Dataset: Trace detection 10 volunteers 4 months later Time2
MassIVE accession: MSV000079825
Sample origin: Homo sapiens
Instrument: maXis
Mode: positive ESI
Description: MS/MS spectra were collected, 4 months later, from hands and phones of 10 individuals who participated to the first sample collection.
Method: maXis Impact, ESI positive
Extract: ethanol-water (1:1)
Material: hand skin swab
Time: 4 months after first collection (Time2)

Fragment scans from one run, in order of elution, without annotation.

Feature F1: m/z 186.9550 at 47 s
96.9736,293
101.9633,322
128.9834,288
132.1054,298
139.9644,337
142.0701,356
145.9534,454
146.0566,1000
150.0622,288
163.9390,527
173.0652,317
175.0449,351
176.0364,337
185.0637,312

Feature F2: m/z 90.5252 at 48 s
79.0203,184
79.9392,62
88.0207,1000

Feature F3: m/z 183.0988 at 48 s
97.9658,185
116.9698,134
125.9836,139
136.0776,132
141.9572,474
143.0325,178
143.9600,185
161.0693,146
162.0054,150
164.0637,157
165.0538,137
168.0413,191
170.1219,141
183.1006,1000

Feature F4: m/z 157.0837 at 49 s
97.0618,164
97.9895,150
110.0735,387
111.0667,150
124.0499,157
125.0026,121
133.0290,119
137.0414,169
138.9866,133
141.0567,138
141.0969,154
145.0772,140
147.0302,323
157.0835,1000

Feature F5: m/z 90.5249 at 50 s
79.0166,330
87.0000,310
87.9997,275
88.0221,1000
88.1117,140

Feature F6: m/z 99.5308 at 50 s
79.0184,1000
81.0159,733
88.0207,789
96.0059,722
97.0092,789
97.0296,711
97.9915,611
98.0073,311

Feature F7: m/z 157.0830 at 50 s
97.0619,122
99.0464,93
110.0685,52
111.0436,103
112.0813,110
118.0658,112
132.0323,110
137.9188,112
139.0782,116
139.9644,85
142.0394,138
142.8279,95
157.0843,1000

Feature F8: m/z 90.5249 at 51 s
78.9971,328
79.0171,901
84.9883,46
88.0230,1000

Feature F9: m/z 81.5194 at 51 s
78.3317,212
79.0182,1000
79.0502,467

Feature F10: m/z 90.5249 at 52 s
79.0165,371
88.0209,1000
88.0668,52
88.0818,77

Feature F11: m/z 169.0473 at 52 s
97.0245,101
109.0627,142
116.9611,133
126.9885,103
131.0006,87
147.0284,278
149.0145,106
149.9476,112
151.9428,140
152.0827,126
158.0829,145
165.0056,115
166.9800,122
169.0472,1000

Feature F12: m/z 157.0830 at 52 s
106.0426,213
110.9890,221
125.0404,150
133.0312,233
138.0309,182
139.0875,134
140.9904,150
142.0226,158
146.0376,233
157.0824,1000

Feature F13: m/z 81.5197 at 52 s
79.0154,1000

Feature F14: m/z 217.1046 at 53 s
84.9607,122
102.9988,117
108.8835,164
126.0997,117
128.9879,122
132.0986,117
153.0931,122
174.9928,122
176.9856,140
187.0646,131
196.0769,124
198.0586,124
206.1377,197
217.1061,1000

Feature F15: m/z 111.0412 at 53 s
79.0201,457
82.0239,659
83.0479,1000
88.0219,529
90.9077,109
91.0224,536
97.0069,370
99.0126,355
100.0293,384
108.0192,500

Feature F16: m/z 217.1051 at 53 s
128.9841,151
171.0133,154
174.9816,130
182.9111,149
184.0780,110
192.9970,141
198.1080,115
198.1276,170
198.9830,130
201.0630,107
206.1290,144
206.1490,104
206.9928,104
217.1038,1000

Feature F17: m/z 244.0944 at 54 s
118.9800,655
136.9318,600
164.0686,567
171.0445,633
180.1289,644
183.0979,556
198.0044,633
202.0831,600
204.0285,633
207.0730,655
220.9915,1000
223.0079,633
225.0634,911
239.9957,700

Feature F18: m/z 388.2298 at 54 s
136.0784,134
167.0421,156
183.0995,206
185.0160,237
202.1142,120
222.0372,120
228.1205,1000
229.1177,234
243.0733,115
245.0569,172
295.2025,120
329.2086,124
340.1857,122
362.0209,139

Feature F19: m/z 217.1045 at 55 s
85.0561,133
100.9909,94
125.9858,137
126.0841,102
126.1019,119
165.0951,135
170.0829,112
171.0117,141
174.9885,129
177.0650,100
195.0915,108
214.0412,139
215.1374,123
217.1048,1000

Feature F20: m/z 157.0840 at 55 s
93.0416,222
93.0685,214
97.9855,185
110.0663,173
112.0925,235
113.0596,251
117.0881,181
136.0413,288
139.0898,259
143.1062,78
143.9693,140
150.1645,78
157.0828,1000

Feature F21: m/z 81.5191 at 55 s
79.0148,1000
79.5216,303

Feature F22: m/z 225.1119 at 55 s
99.9674,170
116.0674,186
117.9792,393
141.9579,459
142.0127,170
143.0991,198
149.1201,242
152.9970,176
170.1400,198
177.0491,204
196.0601,217
203.0250,176
209.1574,198
225.1115,1000

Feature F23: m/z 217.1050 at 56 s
113.0195,109
114.0628,103
125.0916,116
135.0959,119
147.0278,107
165.0440,107
174.0458,105
174.9870,121
180.9660,121
182.1137,137
184.1201,105
195.9515,102
198.0969,105
217.1047,1000

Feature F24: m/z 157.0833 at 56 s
81.0696,266
97.0669,430
100.0172,252
102.0169,346
107.0225,276
110.0722,252
124.0631,248
126.9549,271
133.0381,299
139.0711,266
145.0196,271
147.0229,271
147.0495,248
157.0847,1000

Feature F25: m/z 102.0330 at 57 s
79.0161,855
80.0585,170
83.9657,161
84.9585,192
84.9754,29
88.0227,1000
89.0201,134
89.9973,107
91.0250,283
91.9430,125
92.0919,40
97.0284,534
100.0283,156
102.0316,141

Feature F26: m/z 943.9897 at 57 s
228.1166,163
241.1071,216
351.9626,216
368.0135,177
465.9519,181
467.5686,330
511.8811,160
637.6342,167
724.0587,216
751.5897,177
757.6307,192
855.4622,188
901.9578,174
943.9946,1000

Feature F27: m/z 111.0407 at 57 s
84.0496,566
86.9999,842
88.0178,829
88.0233,592
90.0105,237
98.9671,619
100.0113,790
100.0292,881
102.0215,290
106.0345,960
109.0144,1000

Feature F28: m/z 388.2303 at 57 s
160.0330,141
167.0032,161
183.0968,202
184.1039,141
186.8359,153
212.0138,159
228.1213,1000
229.1232,376
241.0360,135
244.0736,143
267.1620,161
278.0511,133
361.2075,153
364.9238,133

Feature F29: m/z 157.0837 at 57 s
97.9933,130
110.0694,123
126.0416,121
126.0639,141
133.0334,121
134.0269,154
139.0783,121
141.0973,151
143.0395,121
145.0507,134
146.0447,128
146.0639,132
153.0511,139
157.0834,1000

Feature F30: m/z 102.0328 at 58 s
75.0154,113
79.0165,716
84.9643,171
88.0216,1000
91.0258,87
91.1279,20
94.0116,24
97.0271,210
98.0249,114
100.0291,77

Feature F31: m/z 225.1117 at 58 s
117.9791,200
125.0626,200
147.0325,191
148.0405,209
159.9724,279
165.0541,221
167.0905,185
180.0300,185
181.9256,185
184.9838,185
189.1360,203
203.0227,333
209.1127,182
225.1105,1000

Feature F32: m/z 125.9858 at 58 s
79.0183,743
84.9582,1000
102.9664,560
102.9907,605
108.9873,523
109.0559,202
109.0704,514
110.9722,477
115.0252,587
123.0256,413
125.9835,633

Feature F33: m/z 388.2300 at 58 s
97.0656,126
113.9883,137
166.0887,117
185.0284,111
206.1318,139
228.1210,1000
229.1211,160
293.1203,173
354.1724,115
360.0771,130
372.1827,145
373.1585,132
374.9445,143
380.0797,135

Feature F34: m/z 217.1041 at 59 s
100.9928,107
125.9991,112
129.9813,101
130.0614,98
143.9860,98
159.0710,111
167.0647,100
171.0549,126
173.1043,111
176.9563,128
179.0487,98
179.1206,103
189.0348,120
217.1051,1000

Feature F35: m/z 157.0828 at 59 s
99.0244,492
102.0174,483
110.0746,108
111.0791,500
112.0903,358
112.8586,292
116.9653,408
125.9500,375
132.0824,325
134.8461,267
146.0784,458
150.9655,408
153.0560,608
157.0838,1000

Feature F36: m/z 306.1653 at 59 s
129.0574,507
131.0028,387
147.0746,627
165.0975,458
175.0707,578
190.9880,500
199.8935,380
217.1093,394
228.1245,556
248.1007,486
264.0189,394
289.1607,394
290.0845,387
306.1615,1000

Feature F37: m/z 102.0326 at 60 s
79.0164,564
79.1050,22
80.0655,23
84.9533,67
88.0225,1000
89.0256,59
91.0268,139
92.9629,41
92.9801,29
97.0293,337
100.0888,30
102.0295,56

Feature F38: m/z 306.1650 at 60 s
127.0468,452
132.0985,863
138.0308,637
147.0518,418
147.0754,630
175.0684,1000
177.0305,445
206.1362,466
225.1141,952
228.1248,445
233.0844,397
288.1495,397
290.0909,904
306.1667,432

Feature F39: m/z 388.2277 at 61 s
105.9913,95
142.0249,154
167.0416,132
182.0818,97
183.1025,193
205.0996,99
206.9842,115
226.0676,107
228.1201,1000
229.1231,107
252.9170,146
262.0933,144
329.0605,109
386.1917,125

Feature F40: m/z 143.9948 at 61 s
84.9629,711
85.0679,633
102.9685,700
104.0314,589
107.0821,600
109.0621,611
125.0945,522
125.9902,866
127.0961,289
132.0506,711
141.0589,644
143.9941,1000

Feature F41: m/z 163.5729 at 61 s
95.0798,173
123.0609,182
124.0786,195
141.0421,169
141.0565,238
143.0204,195
143.0598,264
144.0600,189
152.0286,199
152.0652,1000
152.1194,215
153.0314,208
153.0856,192
161.0701,593

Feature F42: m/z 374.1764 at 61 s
82.9819,109
149.0593,104
172.1133,125
183.1032,94
184.1172,123
201.1166,117
205.1114,125
228.1199,1000
229.1233,372
245.0849,109
275.0424,111
291.1745,119
308.1121,100
331.0744,111

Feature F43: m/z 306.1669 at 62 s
102.0507,449
157.0557,456
158.0124,449
173.1278,427
175.0721,1000
185.0120,412
201.1212,794
203.0233,405
219.1350,640
225.1104,794
229.1197,500
244.0791,485
267.0835,405
287.1100,449

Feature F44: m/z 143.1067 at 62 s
85.0652,258
95.0468,239
96.0447,258
102.0898,258
113.9670,230
115.9615,437
124.0674,253
125.0958,235
125.9842,488
126.0986,258
132.0321,258
134.0913,263
141.0531,239
143.1075,1000

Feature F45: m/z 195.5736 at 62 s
83.9492,931
131.9795,875
133.0126,931
133.0838,847
136.0829,722
141.0559,1000
151.0094,792
153.0313,750
154.0795,694
155.1138,694
155.9801,819
167.0775,722
177.0198,708
192.0759,708

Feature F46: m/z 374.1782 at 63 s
111.0686,98
114.1434,93
135.0587,93
141.0422,84
185.0120,81
188.9991,89
191.2383,107
203.0261,89
228.1187,1000
229.1246,115
259.0366,91
297.9785,82
300.9886,82
304.1423,81

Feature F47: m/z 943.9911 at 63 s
228.1211,194
427.0978,161
499.0925,167
520.6257,184
531.0673,207
533.0229,147
558.9371,251
641.0804,167
710.0578,177
736.1192,194
777.6007,167
808.0331,191
921.2990,151
943.9883,1000

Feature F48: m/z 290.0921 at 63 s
102.0918,451
114.0181,410
139.0428,417
160.9556,444
188.8678,438
203.0262,403
225.1103,986
226.0317,396
228.1190,396
247.9659,424
250.9647,396
262.0976,1000
286.0892,444
290.0902,924

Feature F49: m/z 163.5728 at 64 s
113.0257,204
120.1311,242
123.0829,221
126.0370,249
131.0255,201
132.0527,204
141.0547,529
143.0593,367
144.0743,270
150.0961,204
152.0632,571
152.0989,277
152.1243,228
161.0688,1000

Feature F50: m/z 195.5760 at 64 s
84.9588,917
105.0285,670
106.0979,635
120.0417,1000
123.0454,659
135.9275,706
137.0924,600
138.0659,659
141.0494,624
141.1581,635
173.0699,753
179.0673,612
188.1362,600
191.1420,718

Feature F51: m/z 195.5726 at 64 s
87.0648,514
89.0557,514
107.0718,514
120.0330,658
136.0753,847
137.0202,496
137.0785,1000
149.0625,450
153.9437,604
161.0415,532
166.9885,712
173.0650,549
175.0632,496
186.0558,487

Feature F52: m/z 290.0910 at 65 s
133.0311,163
139.0387,200
142.0134,363
161.9444,159
176.0521,156
188.0210,180
188.1301,180
214.0722,254
228.0228,173
248.1321,169
262.0841,186
280.0877,197
280.0928,247
290.0905,1000

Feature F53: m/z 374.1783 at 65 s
157.9925,80
167.0056,87
214.0732,98
228.1208,1000
229.1248,89
230.1468,96
243.1353,105
266.9763,94
286.1095,87
287.0360,82
300.0710,87
317.1696,82
351.1899,112
372.1366,93

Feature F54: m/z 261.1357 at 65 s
84.0459,576
116.0009,541
132.1015,585
156.1095,541
169.0384,486
183.0978,1000
188.0892,603
191.0238,513
197.1306,550
216.0520,559
225.0902,513
231.1015,478
244.1387,568
245.0475,495

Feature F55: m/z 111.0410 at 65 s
77.9832,398
79.0147,154
82.0202,480
83.0508,618
86.9998,463
88.0182,504
97.0264,496
99.0145,504
99.1215,325
100.0105,732
100.8569,171
100.9708,236
102.0325,488
111.0393,1000

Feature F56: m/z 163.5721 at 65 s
99.0759,223
123.0763,147
127.1118,176
129.0569,197
135.9716,171
136.0273,188
139.9996,156
141.0581,355
141.9727,197
143.0625,358
143.1347,176
150.0621,171
152.0644,1000
161.0694,355

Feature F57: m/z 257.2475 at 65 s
89.0613,397
141.0542,397
157.0683,397
187.0534,325
189.0460,421
198.0211,619
203.0234,516
209.1660,476
214.1402,540
229.0006,389
231.0864,365
239.0870,452
244.0827,452
257.2466,1000

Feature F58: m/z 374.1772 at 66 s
149.0593,168
151.0951,143
193.0924,168
201.1392,165
226.1006,189
227.1072,177
227.8576,143
228.1215,1000
229.1228,267
235.0941,171
263.0949,311
274.9170,158
329.0858,202
336.6636,158

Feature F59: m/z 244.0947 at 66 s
97.9933,468
105.0754,541
135.0842,460
145.9894,516
160.0278,436
181.1185,436
185.1069,403
199.0672,452
207.1446,524
217.0126,492
220.1993,500
226.0766,411
239.0052,427
244.0948,1000

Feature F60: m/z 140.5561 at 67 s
81.0659,651
82.0220,415
95.9726,613
97.0617,321
98.8938,198
101.0028,170
109.0393,462
113.9544,396
114.0309,189
118.0433,1000
122.0254,443
123.0785,434
134.9801,340
137.0482,425

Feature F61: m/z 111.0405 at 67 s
77.9973,514
78.9440,357
79.0157,493
87.0035,507
88.0033,586
88.0214,1000
89.0275,464
91.0045,550
91.0262,450
97.0088,907
97.0295,479
100.0110,421
102.0335,593
111.0435,371

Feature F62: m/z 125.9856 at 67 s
84.9593,1000
94.0232,108
97.0284,568
108.9832,331
110.9762,892
111.9914,122
115.0266,906
115.0490,381
116.0653,511
117.0386,317
120.9769,446
124.0520,223

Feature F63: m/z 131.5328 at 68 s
112.0082,1000
113.0554,782
113.9565,836
128.9811,491

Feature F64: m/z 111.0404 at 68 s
77.9973,407
79.0158,578
88.0052,170
88.0199,504
90.9684,148
97.0088,452
97.0275,1000
98.9156,311
98.9750,415
99.0125,541
99.0324,385
100.0112,593
102.0356,363
109.0144,467

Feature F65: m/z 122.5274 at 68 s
79.0156,485
82.0293,254
86.9665,492
88.0234,1000
91.0026,169
95.0508,516
97.0311,854
99.8541,300
99.9197,331
100.0292,485
104.0071,338
111.0163,377
111.0372,815
111.1001,315

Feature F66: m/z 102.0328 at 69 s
79.0162,666
84.9552,82
84.9699,134
88.0225,1000
88.0481,73
88.0630,122
91.0197,139
95.0527,129
97.0320,259

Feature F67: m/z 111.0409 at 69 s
79.0056,489
83.0486,353
87.0056,583
88.0225,899
91.0335,590
97.0088,432
97.0323,1000
98.9591,331
99.0121,223
100.0291,460
101.0269,460
109.0206,453
109.0351,496
111.0446,360

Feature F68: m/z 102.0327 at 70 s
79.0170,895
79.9409,62
82.0202,302
88.0228,1000
88.0985,47
91.0266,135
91.9791,21
97.0278,430
100.0336,154

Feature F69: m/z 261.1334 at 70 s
101.9491,252
132.1015,419
147.0059,293
169.0824,252
183.0332,261
196.0767,252
199.1064,261
206.0918,275
210.1255,311
219.0726,329
230.1404,257
233.0358,261
244.0049,284
261.1324,1000

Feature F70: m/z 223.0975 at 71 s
113.0997,480
120.0722,425
152.0580,512
157.9675,425
167.0441,394
177.0966,425
179.0646,567
182.0517,409
182.9839,472
183.0978,480
189.0758,480
201.1391,457
219.0490,402
223.0956,1000

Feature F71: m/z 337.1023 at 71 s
84.9643,734
87.0444,570
178.1204,620
191.0265,646
225.1110,633
239.2378,747
268.0635,607
274.9565,620
277.0527,810
284.0663,633
311.0674,747
312.9904,583
335.1839,671
337.0977,1000

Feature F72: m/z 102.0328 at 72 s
79.0171,923
80.0121,107
80.9584,30
84.9583,85
88.0216,1000
88.0854,23
91.0274,130
97.0291,414
97.1225,23
99.0086,97
100.0303,126

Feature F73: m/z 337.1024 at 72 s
109.1037,164
169.0151,168
191.0264,161
203.1453,204
205.1044,224
206.0747,171
247.0329,230
288.0180,174
291.0590,201
293.2088,191
313.1982,164
317.0689,197
319.0847,174
337.1032,1000

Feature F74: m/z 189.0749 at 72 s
95.0817,274
118.0656,297
127.9749,302
141.9917,241
142.0676,278
146.0613,1000
148.0478,264
152.0409,297
156.0896,241
157.0359,311
167.9601,236
173.0834,269
174.0561,278
189.0758,476

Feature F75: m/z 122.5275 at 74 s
79.0165,500
82.0182,605
88.0231,1000
97.0323,395
100.0311,444
101.0528,476
102.0355,637
104.0254,105
105.9873,323
111.0225,524
111.0372,427

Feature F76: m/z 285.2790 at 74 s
126.1131,557
131.0188,478
133.0977,461
158.0050,626
183.2110,557
202.9865,574
220.9893,626
244.0504,591
256.0919,583
260.9944,478
267.1585,609
268.2690,496
268.9996,565
285.2771,1000

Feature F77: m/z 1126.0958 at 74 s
159.0926,207
188.0690,880
205.0981,1000
205.1247,240
206.0997,479
207.0587,235
492.0221,235
658.9562,313
737.4540,217
748.4715,244
764.0200,304
817.3952,221
922.0089,512
923.0212,267

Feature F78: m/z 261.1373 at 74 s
129.0691,198
132.0958,642
151.0730,202
162.0076,222
185.0155,239
198.1107,284
200.1186,243
208.1396,214
216.0987,210
218.9930,251
243.1445,255
251.1160,235
259.1616,210
261.1342,1000

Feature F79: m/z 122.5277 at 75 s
79.0173,1000
91.0253,735
97.0342,735
100.0294,912
100.0808,427
105.0488,603
109.0307,1000
110.0098,897
114.0308,750
116.0737,897

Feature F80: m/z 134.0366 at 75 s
78.9953,671
93.0089,759
97.9893,785
100.0111,886
115.9625,633
115.9987,696
116.0716,506
123.0278,785
128.9832,583
129.9774,722
132.0393,1000

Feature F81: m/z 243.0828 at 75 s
129.0465,398
129.0623,459
147.0662,444
168.1055,459
175.0131,436
177.9451,414
183.0968,609
189.1387,489
191.0292,391
191.1090,474
197.9762,391
198.0210,444
221.0387,519
243.0826,1000

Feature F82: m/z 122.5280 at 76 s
79.0155,1000
81.8977,195
88.0225,639
88.8773,113
91.0253,511
93.0108,384
95.0875,406
100.0410,436
102.0315,398
104.0084,421
106.0015,308
108.9229,150
115.0938,421
120.0278,421

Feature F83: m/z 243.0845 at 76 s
155.0940,412
175.0052,366
180.0032,412
181.0809,466
183.0627,412
183.1001,733
185.0213,489
193.0010,412
203.0261,473
220.9973,443
221.0264,763
225.0035,427
226.0765,389
243.0854,1000

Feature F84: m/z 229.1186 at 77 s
113.0638,556
114.9742,546
116.0695,565
145.9306,704
146.9673,695
152.1464,602
157.1057,546
163.9666,583
169.0151,602
169.0488,806
169.0798,556
183.1116,1000
188.9745,556
207.9961,565

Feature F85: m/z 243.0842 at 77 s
101.0588,444
137.0249,573
140.0419,556
174.9857,444
183.0981,786
183.1173,521
185.0121,444
193.0508,547
203.0205,479
205.9689,427
206.9813,479
219.1992,539
239.0060,436
243.0857,1000

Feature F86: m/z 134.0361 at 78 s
83.0508,686
93.9807,757
97.9919,586
101.0308,1000
115.0425,628
115.9601,700
115.9816,872
116.1316,257
118.0613,671
122.8446,286
123.0233,957
134.0384,729

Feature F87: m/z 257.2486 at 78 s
85.0395,418
117.0902,359
141.0210,458
145.1226,399
151.0779,346
159.0775,386
174.0009,359
205.0360,353
210.0303,353
217.0829,490
217.1151,353
239.1670,346
239.2285,366
257.2516,1000

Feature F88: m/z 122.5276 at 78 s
79.0138,750
88.0219,725
90.8868,400
91.0237,788
102.0318,1000
102.9684,275
103.1341,425
103.9543,525
104.0057,638
105.0694,737
106.0753,700
111.0171,775
111.0350,750
120.0264,788

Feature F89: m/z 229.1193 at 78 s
84.0386,305
115.0362,300
118.0837,433
131.1122,305
135.1120,320
141.9599,468
166.0374,315
175.1106,360
182.9902,305
183.1112,724
186.9772,360
188.0537,330
198.1327,310
229.1204,1000

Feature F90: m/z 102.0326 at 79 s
79.0164,1000
81.9950,31
82.0161,175
84.9588,191
88.0051,87
88.0222,665
91.0279,184
92.0670,73
97.0224,170
100.0353,191

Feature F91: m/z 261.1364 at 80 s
129.1031,255
130.0507,266
142.0653,203
147.0759,225
167.0030,262
169.0482,218
183.0842,207
189.1196,255
197.0925,207
198.1164,229
216.0667,269
217.0067,210
239.1384,232
261.1342,1000
